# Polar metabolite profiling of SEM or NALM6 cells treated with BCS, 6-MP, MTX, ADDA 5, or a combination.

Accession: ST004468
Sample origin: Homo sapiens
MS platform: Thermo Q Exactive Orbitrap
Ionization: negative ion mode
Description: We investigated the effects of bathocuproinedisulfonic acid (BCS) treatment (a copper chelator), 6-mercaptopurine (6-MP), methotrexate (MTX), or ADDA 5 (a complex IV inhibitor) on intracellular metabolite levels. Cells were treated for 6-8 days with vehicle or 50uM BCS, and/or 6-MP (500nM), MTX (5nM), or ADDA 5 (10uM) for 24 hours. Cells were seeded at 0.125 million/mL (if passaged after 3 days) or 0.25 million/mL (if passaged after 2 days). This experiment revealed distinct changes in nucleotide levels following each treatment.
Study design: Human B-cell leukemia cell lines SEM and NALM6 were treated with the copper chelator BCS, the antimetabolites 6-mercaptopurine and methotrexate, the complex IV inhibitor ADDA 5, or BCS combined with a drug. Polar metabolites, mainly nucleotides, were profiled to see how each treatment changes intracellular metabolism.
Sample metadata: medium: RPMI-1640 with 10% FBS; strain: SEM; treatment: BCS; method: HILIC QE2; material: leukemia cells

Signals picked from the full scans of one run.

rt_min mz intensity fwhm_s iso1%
9.79 175.019 1.0e6 13 -
9.79 294.083 8.3e5 17 -
9.79 263.041 2.9e5 29 -
9.79 280.036 1.9e5 13 -
9.79 273.025 1.7e5 5 -
9.79 175.050 1.4e5 7 -
9.81 339.960 1.4e6 20 17
9.81 130.052 3.7e5 12 -
9.81 166.056 2.1e5 15 -
9.81 248.969 2.0e5 12 -
9.81 88.040 1.9e5 13 -
9.81 201.052 1.8e5 15 -
9.81 95.980 1.6e5 28 -
9.81 221.031 1.5e5 6 -
9.81 291.008 1.5e5 19 -
9.84 137.042 1.3e6 13 -
9.84 335.062 7.9e5 16 -
9.84 118.052 6.0e5 13 -
9.84 174.966 4.8e5 15 -
9.84 165.021 2.4e5 28 -
9.84 123.058 2.0e5 18 -
9.84 181.063 1.7e5 15 -
9.84 352.089 1.5e5 18 -
9.84 156.032 1.4e5 13 -
9.86 686.125 1.0e6 10 27
9.86 300.049 3.4e5 12 -
9.86 327.047 2.5e5 12 26
9.86 137.037 2.3e5 31 -
9.86 140.967 2.1e5 16 -
9.86 109.042 1.9e5 44 -
9.86 153.068 1.8e5 13 -
9.86 116.037 1.6e5 22 -
9.86 689.128 1.5e5 12 -
9.86 185.010 1.4e5 10 -
9.86 304.047 1.4e5 7 -
9.88 525.037 3.5e5 12 28
9.89 114.021 4.3e5 19 -
9.89 226.084 3.1e5 13 -
9.89 260.071 2.2e5 3 -
9.89 175.045 2.1e5 6 -
9.89 203.050 1.3e5 10 -
9.91 362.054 1.3e5 13 -
9.91 124.000 1.9e6 19 7
9.91 89.024 1.8e6 26 -
9.91 320.063 1.6e6 39 16
9.91 558.066 5.3e5 10 17
9.91 197.058 4.4e5 12 -
9.91 247.094 3.4e5 16 -
9.91 108.005 2.9e5 28 -
9.91 354.073 2.4e5 10 -
9.91 363.057 2.4e5 11 -
9.91 160.009 2.1e5 12 -
9.91 105.998 1.5e5 9 -
9.94 675.072 1.6e6 9 24
9.94 78.959 1.4e6 10 -
9.94 259.057 6.0e5 12 11
9.94 175.088 4.1e5 13 -
9.94 251.024 3.7e5 13 -
9.94 286.050 3.3e5 10 -
9.94 144.032 3.1e5 26 -
9.94 136.042 2.9e5 28 -
9.94 179.047 2.8e5 15 -
9.94 858.140 2.5e5 9 -
9.94 569.013 2.3e5 9 -
9.94 566.980 2.2e5 13 -
9.94 678.076 2.2e5 10 -
9.94 154.998 2.0e5 12 -
9.94 115.078 1.9e5 26 -
9.94 192.989 1.8e5 9 -
9.94 334.126 1.6e5 13 -
9.94 459.065 1.4e5 10 -
9.94 538.082 1.4e5 13 -
9.94 245.039 1.3e5 7 -
9.94 292.087 1.3e5 10 -
9.96 126.021 4.5e5 28 -
9.96 153.991 3.0e5 15 -
9.96 352.997 2.1e5 10 -
9.96 979.134 2.1e5 9 -
9.96 172.063 1.7e5 23 -
9.96 153.032 1.4e5 10 -
9.96 433.084 1.4e5 15 -
9.96 371.020 1.3e5 12 -
9.98 343.021 1.9e6 8 7
9.98 697.054 1.7e5 11 39
9.98 291.084 1.1e6 12 -
9.98 155.036 2.4e5 16 -
9.98 154.052 2.3e5 16 -
9.98 124.042 2.1e5 28 -
9.98 546.099 1.7e5 13 -
9.98 81.046 1.7e5 263 -
9.98 492.077 1.6e5 9 -
9.98 198.987 1.5e5 23 -
9.98 152.997 1.5e5 12 -
9.98 181.015 1.3e5 7 -
10.01 275.041 1.6e6 17 13
10.01 319.031 6.9e5 15 10
10.01 213.002 2.7e5 16 -
10.01 196.062 2.3e5 15 -
10.01 151.995 2.1e5 18 -
10.01 122.992 2.1e5 32 -
10.01 151.053 1.8e5 28 -
10.01 414.070 1.7e5 22 -
10.01 200.987 1.5e5 19 -
10.01 147.024 1.5e5 9 -
10.01 142.052 1.4e5 18 -
10.01 341.045 1.4e5 15 -
10.03 199.026 4.0e5 20 -
10.03 289.020 3.0e5 15 -
10.03 98.025 2.8e5 42 -
10.03 446.034 2.3e5 9 -
10.03 232.047 2.2e5 16 -
10.03 246.062 1.5e5 13 -
10.03 93.035 1.3e5 36 -
10.03 221.031 1.3e5 9 -
10.05 385.016 1.8e5 11 -
10.05 382.047 1.6e5 19 -
10.05 264.072 1.3e5 13 -
10.06 413.067 7.3e5 25 -
10.06 218.031 5.6e5 42 -
10.06 267.072 3.7e5 12 -
10.06 458.040 2.9e5 15 -
10.06 364.070 2.0e5 16 -
10.06 193.063 1.8e5 13 -
10.06 152.037 1.6e5 23 -
10.06 189.041 1.5e5 10 -
10.08 381.044 1.6e6 13 -
10.08 249.062 4.4e5 14 -
10.08 346.056 3.9e5 16 -
10.08 189.053 3.3e5 22 -
10.08 191.010 3.2e5 13 -
10.08 248.078 3.0e5 13 -
10.08 365.084 2.4e5 13 -
10.08 428.028 2.2e5 15 -
10.08 259.022 1.4e5 7 -
10.08 309.047 1.4e5 16 -
10.08 166.062 1.3e5 7 -
10.11 274.057 1.0e6 22 11
10.13 447.992 1.8e5 18 -
10.13 529.085 1.4e5 14 -
10.13 165.020 2.3e5 12 -
10.13 146.983 2.0e5 9 -
10.13 190.950 2.0e5 10 -
10.13 128.981 1.8e5 9 -
10.13 284.268 1.4e5 25 -
10.13 160.042 1.4e5 20 -
10.13 102.057 1.3e5 7 -
10.13 231.015 1.3e5 9 -
10.15 165.061 5.5e5 19 -
10.15 457.056 3.8e5 20 -
10.15 481.040 3.7e5 11 33
10.15 313.045 3.6e5 10 -
10.15 382.080 2.2e5 15 -
10.15 185.988 1.8e5 12 -
10.15 187.026 1.6e5 13 -
10.15 548.111 1.3e5 19 -
10.15 434.094 1.3e5 4 -
10.18 339.057 7.6e5 17 18
10.18 259.985 5.6e5 4 -
10.18 128.000 5.5e5 42 -
10.18 608.080 4.4e5 12 -
10.18 307.989 4.3e5 3 -
10.18 147.078 3.8e5 10 -
10.18 323.029 3.3e5 9 -
10.18 191.090 3.2e5 10 -
10.18 586.993 3.2e5 6 -
10.18 260.993 2.2e5 7 -
10.18 318.095 2.2e5 13 -
10.18 232.946 1.6e5 10 -
10.18 147.018 1.5e5 10 -
10.18 243.026 1.5e5 12 -
10.18 96.977 1.4e5 7 -
10.18 147.041 1.4e5 7 -
10.18 424.055 1.2e5 13 -
10.20 365.054 5.2e5 18 -
10.20 381.543 3.1e5 10 -
10.20 279.947 1.4e5 19 -
10.20 302.534 1.1e6 12 35
10.20 147.025 9.5e5 13 -
10.20 121.031 4.5e5 531 -
10.20 217.036 4.0e5 59 -
10.20 186.954 2.6e5 15 -
10.20 364.057 2.2e5 6 -
10.20 346.047 1.6e5 16 -
10.20 235.046 1.5e5 4 -
10.20 174.965 1.3e5 7 -
10.20 585.128 1.3e5 12 23
10.23 119.036 1.8e6 28 -
10.23 411.048 1.2e6 19 -
10.23 103.004 6.9e5 85 -
10.23 129.016 6.0e5 4 -
10.23 613.143 5.7e5 10 26
10.23 155.000 5.4e5 23 -
10.23 128.982 4.6e5 7 -
10.23 405.029 4.5e5 20 -
10.23 100.988 2.8e5 25 -
10.23 230.068 2.3e5 4 -
10.23 605.003 1.8e5 7 -
10.23 319.048 1.8e5 22 -
10.23 383.066 1.7e5 7 -
10.23 426.070 1.6e5 17 -
